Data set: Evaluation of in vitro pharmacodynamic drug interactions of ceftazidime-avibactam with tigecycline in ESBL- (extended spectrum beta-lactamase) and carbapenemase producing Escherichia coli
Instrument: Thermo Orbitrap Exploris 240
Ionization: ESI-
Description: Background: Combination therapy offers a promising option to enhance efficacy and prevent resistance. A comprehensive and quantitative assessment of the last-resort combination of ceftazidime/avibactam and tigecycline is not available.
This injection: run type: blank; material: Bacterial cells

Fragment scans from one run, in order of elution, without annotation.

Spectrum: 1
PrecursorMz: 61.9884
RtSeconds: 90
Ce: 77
mz: [45.9935, 61.9885]
h: [669, 10000]

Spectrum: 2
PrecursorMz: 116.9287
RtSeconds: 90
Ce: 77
mz: [90.0098, 99.9259, 116.9279]
h: [728, 4014, 10000]

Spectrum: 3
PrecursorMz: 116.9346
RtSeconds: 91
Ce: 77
mz: [65.0146, 90.0099, 99.9259]
h: [160, 2958, 10000]

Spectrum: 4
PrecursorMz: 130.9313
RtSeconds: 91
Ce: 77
mz: [41.0145, 41.9986, 62.0038, 64.0069, 65.0146, 66.0097, 88.9424, 89.0146, 90.0099, 100.9337, 104.0253, 130.9315]
h: [566, 8430, 385, 3099, 6941, 276, 205, 4963, 3129, 1849, 543, 10000]

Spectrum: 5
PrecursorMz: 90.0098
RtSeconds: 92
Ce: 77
mz: [40.9472, 64.0067, 90.0099]
h: [104, 253, 10000]

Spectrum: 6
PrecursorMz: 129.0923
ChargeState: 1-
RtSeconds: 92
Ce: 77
mz: [64.0195, 129.0923]
h: [219, 10000]

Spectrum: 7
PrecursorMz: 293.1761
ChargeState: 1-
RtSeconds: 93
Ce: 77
mz: [71.0140, 79.9571, 96.9602, 106.0414, 123.9023, 148.0530, 192.1161, 193.1600, 194.9741, 214.9145, 218.0939, 220.1188, 220.1471, 221.1549, 236.1056, 249.1864, 274.8812, 293.1790]
h: [659, 134, 497, 367, 109, 203, 665, 248, 535, 421, 229, 113, 4797, 10000, 6724, 107, 1954, 701]

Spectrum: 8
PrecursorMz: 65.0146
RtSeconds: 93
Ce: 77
mz: [64.0069, 65.0146]
h: [332, 10000]

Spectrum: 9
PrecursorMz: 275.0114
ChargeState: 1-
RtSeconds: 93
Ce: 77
mz: [64.0194, 65.0147, 74.0667, 92.1023, 95.0832, 106.0413, 114.9368, 134.0020, 275.0115]
h: [295, 561, 160, 117, 124, 10000, 184, 122, 1009]

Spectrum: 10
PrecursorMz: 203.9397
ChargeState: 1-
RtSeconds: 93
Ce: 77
mz: [64.0195, 65.0148, 66.0102, 82.0416, 106.0413, 114.9365, 152.8138, 162.0793, 201.9760, 203.9397]
h: [398, 745, 322, 569, 10000, 8652, 374, 1169, 313, 942]

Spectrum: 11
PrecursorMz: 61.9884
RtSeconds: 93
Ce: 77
mz: [45.9935, 61.9885]
h: [859, 10000]

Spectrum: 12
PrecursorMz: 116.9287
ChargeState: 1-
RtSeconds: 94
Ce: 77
mz: [65.0146, 73.0297, 90.0100, 99.9260, 116.9291]
h: [109, 74, 1385, 3723, 10000]

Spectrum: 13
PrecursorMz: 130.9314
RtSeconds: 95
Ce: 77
mz: [41.0145, 41.9986, 62.0039, 64.0068, 65.0146, 87.0321, 89.0147, 90.0101, 100.9335, 104.0259, 130.9314]
h: [421, 6646, 247, 1643, 4314, 140, 3247, 1884, 845, 637, 10000]

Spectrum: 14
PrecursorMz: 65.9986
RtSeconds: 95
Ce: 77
mz: [65.0102, 65.9987, 66.0099, 66.0176]
h: [81, 3650, 10000, 1790]

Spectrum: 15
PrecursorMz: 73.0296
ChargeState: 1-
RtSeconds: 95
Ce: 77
mz: [72.9932, 73.0296]
h: [275, 10000]

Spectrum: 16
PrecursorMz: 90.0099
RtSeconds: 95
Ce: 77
mz: [62.0037, 64.0067, 90.0099]
h: [78, 234, 10000]

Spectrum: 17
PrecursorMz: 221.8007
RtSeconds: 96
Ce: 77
mz: [65.0148, 114.9366, 123.9022, 130.9310, 131.0364, 168.0578, 179.9858, 195.0682, 221.8006]
h: [266, 348, 10000, 332, 391, 299, 696, 573, 1313]

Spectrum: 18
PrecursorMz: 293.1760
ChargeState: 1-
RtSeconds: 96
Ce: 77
mz: [71.0140, 79.9573, 96.9603, 106.0411, 123.9020, 136.0893, 148.0527, 192.1156, 193.1598, 194.9738, 205.1241, 218.0951, 220.1471, 221.1549, 236.1056, 274.8808, 293.1785]
h: [607, 104, 284, 289, 105, 102, 141, 611, 340, 455, 107, 169, 5024, 10000, 6294, 312, 574]

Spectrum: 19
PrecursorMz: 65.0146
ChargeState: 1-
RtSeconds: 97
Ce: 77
mz: [64.0068, 65.0146]
h: [297, 10000]

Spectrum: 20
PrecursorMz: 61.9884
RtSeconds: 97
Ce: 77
mz: [45.9935, 61.9885]
h: [854, 10000]

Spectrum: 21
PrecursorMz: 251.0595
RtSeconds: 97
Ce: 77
mz: [54.1414, 111.7536, 145.2918, 198.7848, 223.0735, 243.0286]
h: [9233, 7842, 8062, 8853, 8506, 10000]

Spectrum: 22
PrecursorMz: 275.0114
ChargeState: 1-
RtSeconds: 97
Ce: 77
mz: [64.0196, 65.0145, 106.0413, 115.0770, 226.7700, 275.0122]
h: [333, 403, 10000, 429, 319, 702]

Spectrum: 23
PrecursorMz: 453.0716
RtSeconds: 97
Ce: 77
mz: [50.4810, 52.7745, 85.0296, 109.6571, 164.5131, 196.8587, 212.8445, 256.4383, 321.6464]
h: [1577, 1262, 10000, 1261, 1426, 1566, 1353, 1300, 1527]

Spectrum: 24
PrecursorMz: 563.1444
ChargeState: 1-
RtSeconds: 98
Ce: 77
mz: [75.6902, 122.5060, 123.8520, 283.2122]
h: [8408, 7725, 7866, 10000]

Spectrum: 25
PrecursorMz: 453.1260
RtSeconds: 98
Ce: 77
mz: [85.0299, 94.8379, 170.2420, 238.8859]
h: [10000, 5054, 4353, 4114]

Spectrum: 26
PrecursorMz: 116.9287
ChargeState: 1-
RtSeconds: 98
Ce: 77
mz: [90.0100, 99.9258, 116.9274]
h: [1274, 3105, 10000]

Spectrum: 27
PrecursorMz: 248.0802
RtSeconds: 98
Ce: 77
mz: [79.8901, 79.9576, 103.9569, 123.9024, 125.8999, 151.8509, 169.9850, 176.9938, 184.0024, 203.8531, 248.0801]
h: [795, 1827, 1750, 5073, 10000, 824, 812, 1335, 2067, 1616, 3940]

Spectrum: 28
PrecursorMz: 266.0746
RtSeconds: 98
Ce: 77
mz: [59.0139, 60.0174, 61.0376, 66.0098, 67.0685, 80.9416, 106.0416, 165.9059]
h: [10000, 2209, 1309, 1980, 1459, 1250, 1926, 2148]

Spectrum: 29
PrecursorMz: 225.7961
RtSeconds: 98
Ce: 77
mz: [123.9022, 125.9000, 127.8975, 134.8656, 137.9110, 193.8946, 225.7963]
h: [2419, 10000, 2235, 164, 118, 153, 1466]

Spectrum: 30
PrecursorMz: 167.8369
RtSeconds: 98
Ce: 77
mz: [58.0565, 66.0098, 132.8681, 167.8368]
h: [118, 246, 10000, 690]

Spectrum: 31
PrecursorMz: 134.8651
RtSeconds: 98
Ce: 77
mz: [41.0147, 82.0409, 92.0259, 134.8656]
h: [69, 90, 73, 10000]

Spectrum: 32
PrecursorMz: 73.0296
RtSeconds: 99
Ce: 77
mz: [73.0296]
h: [10000]

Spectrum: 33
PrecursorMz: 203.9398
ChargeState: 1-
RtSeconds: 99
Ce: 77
mz: [65.0147, 82.0412, 106.0412, 114.9366, 123.9025, 125.9001, 150.0158, 163.1270, 203.9391]
h: [277, 220, 10000, 623, 468, 544, 194, 220, 943]

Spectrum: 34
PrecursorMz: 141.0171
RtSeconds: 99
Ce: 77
mz: [59.0139, 99.0569, 120.8515, 141.0211]
h: [10000, 357, 273, 264]

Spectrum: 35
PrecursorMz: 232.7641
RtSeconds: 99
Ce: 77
mz: [132.8680, 134.8655, 214.9143, 232.7643]
h: [7368, 10000, 1456, 626]

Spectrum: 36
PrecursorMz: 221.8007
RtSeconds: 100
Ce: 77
mz: [61.9885, 123.9022, 132.8682, 159.8879, 221.8004]
h: [210, 10000, 131, 100, 1510]

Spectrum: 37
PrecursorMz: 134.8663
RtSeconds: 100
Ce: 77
mz: [99.9266, 134.8656]
h: [58, 10000]

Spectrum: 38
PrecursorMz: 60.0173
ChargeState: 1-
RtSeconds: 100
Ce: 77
mz: [59.9854, 60.0173]
h: [295, 10000]

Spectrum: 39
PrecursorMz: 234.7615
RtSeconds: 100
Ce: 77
mz: [66.0100, 132.8683, 134.8656, 136.8632, 148.1769, 234.7630]
h: [3098, 2172, 10000, 6328, 595, 878]

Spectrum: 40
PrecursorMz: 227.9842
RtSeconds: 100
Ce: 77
mz: [106.0412, 125.8998, 127.8975, 129.9480, 140.0624, 183.9948, 212.8218]
h: [10000, 4465, 5337, 485, 437, 764, 374]

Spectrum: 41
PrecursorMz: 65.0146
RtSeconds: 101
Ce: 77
mz: [64.0068, 65.0146]
h: [246, 10000]

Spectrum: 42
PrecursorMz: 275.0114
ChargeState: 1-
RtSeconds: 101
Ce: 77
mz: [71.7866, 81.0272, 106.0412, 107.7362, 275.0121]
h: [273, 236, 10000, 214, 426]

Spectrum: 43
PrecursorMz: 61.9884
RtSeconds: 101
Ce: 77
mz: [45.9935, 61.9885]
h: [765, 10000]

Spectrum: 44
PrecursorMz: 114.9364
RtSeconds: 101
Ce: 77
mz: [71.0509, 73.0409, 114.9364]
h: [467, 752, 10000]

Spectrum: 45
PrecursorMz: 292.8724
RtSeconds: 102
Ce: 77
mz: [65.0146, 71.0141, 106.0410, 123.9027, 160.9426, 192.1160, 194.9738, 220.1475, 221.1291, 221.1550, 221.1827, 225.8547, 227.1247, 236.1054, 274.8791]
h: [481, 371, 3511, 1610, 343, 914, 5444, 5386, 658, 10000, 593, 428, 347, 5181, 1896]

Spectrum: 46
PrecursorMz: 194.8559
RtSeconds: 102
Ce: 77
mz: [61.9885, 62.9324, 65.0146, 76.9709, 99.9260, 106.0413, 132.8682, 153.9471, 176.8960]
h: [259, 138, 264, 140, 227, 10000, 1339, 215, 420]

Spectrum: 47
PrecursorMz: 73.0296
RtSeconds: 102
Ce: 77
mz: [73.0296]
h: [10000]

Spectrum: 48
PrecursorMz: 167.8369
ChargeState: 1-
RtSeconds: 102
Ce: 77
mz: [45.4287, 132.8680, 167.8366]
h: [101, 10000, 1183]

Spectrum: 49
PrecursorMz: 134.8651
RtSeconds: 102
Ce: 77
mz: [134.8378, 134.8656, 134.8934, 134.9078, 135.0453]
h: [89, 10000, 153, 58, 71]

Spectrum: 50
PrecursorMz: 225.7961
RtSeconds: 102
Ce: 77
mz: [123.9022, 125.9000, 127.8976, 225.7960]
h: [2374, 10000, 2339, 1617]

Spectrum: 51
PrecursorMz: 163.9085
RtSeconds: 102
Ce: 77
mz: [45.9270, 53.4881, 57.3500, 66.0097, 121.4836]
h: [2461, 2437, 2346, 10000, 2246]

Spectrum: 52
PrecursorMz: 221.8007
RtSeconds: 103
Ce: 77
mz: [61.9884, 123.9022, 132.8683, 221.8006]
h: [176, 10000, 137, 1832]

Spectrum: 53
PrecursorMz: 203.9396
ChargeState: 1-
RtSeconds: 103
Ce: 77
mz: [65.0146, 106.0413, 114.9365, 123.9026, 125.8998, 195.0272, 198.0261, 203.9395]
h: [214, 10000, 360, 385, 731, 135, 168, 589]

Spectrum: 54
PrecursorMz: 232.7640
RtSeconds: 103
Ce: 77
mz: [132.8680, 134.8655, 154.9479, 168.1922, 214.9150, 232.7643]
h: [7788, 10000, 184, 150, 787, 1378]

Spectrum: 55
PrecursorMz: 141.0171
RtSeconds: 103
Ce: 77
mz: [59.0140, 110.5637, 114.0096, 141.0211]
h: [10000, 268, 261, 298]

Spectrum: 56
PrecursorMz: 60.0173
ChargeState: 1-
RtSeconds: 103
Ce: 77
mz: [59.9855, 60.0173]
h: [179, 10000]

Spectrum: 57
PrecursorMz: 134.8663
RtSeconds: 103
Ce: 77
mz: [134.8378, 134.8656, 134.8872, 134.8930, 134.9079]
h: [67, 10000, 59, 142, 76]

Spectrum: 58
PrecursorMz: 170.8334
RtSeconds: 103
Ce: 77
mz: [41.9506, 72.0025, 144.0569, 170.8332]
h: [1179, 1007, 1528, 10000]

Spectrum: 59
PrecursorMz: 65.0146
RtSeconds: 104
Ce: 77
mz: [64.0068, 65.0146]
h: [357, 10000]

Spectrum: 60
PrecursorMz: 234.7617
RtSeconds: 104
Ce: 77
mz: [62.9983, 66.0100, 84.9501, 114.9350, 132.8680, 134.8656, 136.8629, 234.7632]
h: [154, 479, 165, 182, 1534, 10000, 4626, 803]

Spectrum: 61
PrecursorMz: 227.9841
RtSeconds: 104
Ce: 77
mz: [106.0412, 107.0456, 125.9000, 127.8976, 132.9192, 183.9946]
h: [10000, 453, 3137, 4133, 321, 728]

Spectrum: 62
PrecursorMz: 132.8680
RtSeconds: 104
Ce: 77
mz: [65.0147, 91.0302, 92.0256, 106.0414, 132.8681]
h: [234, 98, 53, 195, 10000]

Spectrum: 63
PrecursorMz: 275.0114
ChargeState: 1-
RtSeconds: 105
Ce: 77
mz: [64.0195, 101.8778, 106.0412, 275.0115]
h: [273, 287, 10000, 2323]

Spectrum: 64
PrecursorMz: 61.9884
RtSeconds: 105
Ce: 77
mz: [45.9935, 61.9885]
h: [777, 10000]

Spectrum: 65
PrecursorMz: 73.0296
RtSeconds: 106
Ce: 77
mz: [73.0296]
h: [10000]

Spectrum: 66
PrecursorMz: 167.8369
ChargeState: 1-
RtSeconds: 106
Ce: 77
mz: [58.8358, 90.3577, 132.8681, 167.8369]
h: [149, 149, 10000, 1208]

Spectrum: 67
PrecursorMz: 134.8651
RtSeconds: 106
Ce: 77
mz: [134.8656, 134.8937, 134.9079, 135.0456]
h: [10000, 128, 65, 53]

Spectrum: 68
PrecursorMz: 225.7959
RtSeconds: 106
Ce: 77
mz: [50.9379, 61.9886, 103.9568, 107.0136, 123.9023, 125.9000, 127.8975, 225.7967]
h: [130, 147, 170, 134, 2321, 10000, 2352, 2013]

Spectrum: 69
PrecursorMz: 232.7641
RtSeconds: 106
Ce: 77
mz: [132.8681, 134.8656, 154.9472, 214.9138, 232.7639]
h: [7158, 10000, 128, 602, 820]

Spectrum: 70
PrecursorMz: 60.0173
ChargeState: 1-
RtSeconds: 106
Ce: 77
mz: [59.9854, 60.0173]
h: [167, 10000]

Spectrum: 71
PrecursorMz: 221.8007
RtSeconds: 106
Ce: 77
mz: [61.9883, 123.9022, 132.8682, 159.8868, 221.8009]
h: [249, 10000, 120, 203, 1615]

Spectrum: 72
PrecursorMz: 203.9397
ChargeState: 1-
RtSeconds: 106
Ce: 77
mz: [65.0147, 106.0412, 114.9372, 123.9028, 125.9001, 203.9403]
h: [335, 10000, 217, 685, 974, 1646]

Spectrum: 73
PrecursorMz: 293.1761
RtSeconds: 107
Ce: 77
mz: [71.0141, 96.9599, 106.0415, 123.9025, 126.9907, 192.1158, 193.1591, 194.9738, 208.7621, 211.9439, 214.9148, 220.1468, 221.1549, 236.1056, 274.8806]
h: [747, 388, 1267, 531, 374, 492, 427, 2330, 339, 314, 471, 4993, 10000, 5444, 1991]

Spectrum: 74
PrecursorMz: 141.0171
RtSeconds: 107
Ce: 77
mz: [59.0139, 73.6270, 80.7072, 81.8955, 86.7937]
h: [10000, 212, 221, 180, 205]
